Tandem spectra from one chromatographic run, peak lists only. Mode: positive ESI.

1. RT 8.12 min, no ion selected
434.80/500
435.30/500
446.40/999
464.40/500
477.30/500
481.00/500

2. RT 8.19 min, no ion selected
423.10/999
453.60/333
453.80/666
454.07/666
454.30/333
454.50/333
467.80/333
484.10/333
485.40/333
513.50/333
513.77/666
514.30/333
556.90/333
649.30/333

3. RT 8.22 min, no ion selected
410.30/999
427.40/999
438.50/999
633.10/999

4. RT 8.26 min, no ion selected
422.50/500
434.40/999
434.70/999
446.30/999
452.60/500

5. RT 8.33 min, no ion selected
440.20/333
453.70/666
454.00/999
454.60/333
455.30/333
471.90/333
485.75/333
514.50/333

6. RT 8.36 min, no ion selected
483.60/999
559.90/999
567.00/999

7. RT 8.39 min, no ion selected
434.00/999
434.80/999
437.00/999
451.40/999

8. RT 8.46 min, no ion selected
432.30/500
440.30/500
453.43/999
453.80/500
454.00/500
454.53/999
463.30/500
501.40/999
514.10/999

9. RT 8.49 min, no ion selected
437.10/999
711.60/999

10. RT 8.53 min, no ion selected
433.90/333
434.90/999
451.40/333
452.00/333

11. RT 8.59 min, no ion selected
409.10/333
424.50/333
440.40/666
440.90/666
453.80/333
454.10/333
454.30/999
468.00/333
471.80/666
485.50/333
486.40/333
544.50/333
563.90/333

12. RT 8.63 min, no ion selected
460.20/999
482.50/999

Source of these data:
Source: Mus musculus
MS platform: ABI Sciex 4000 QTrap
Study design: Lipidomics of fibroblasts defective in peroxisome division factors (DLP1, NME3, Pex11β) compared with controls. Mouse embryonic fibroblasts from Drp1- and Pex11β-knockout mice are compared with wild type. Phospholipid composition was measured by targeted LC-MS/MS.
Method: reversed phase, PE detection
Material: cultured mouse embryonic fibroblasts
This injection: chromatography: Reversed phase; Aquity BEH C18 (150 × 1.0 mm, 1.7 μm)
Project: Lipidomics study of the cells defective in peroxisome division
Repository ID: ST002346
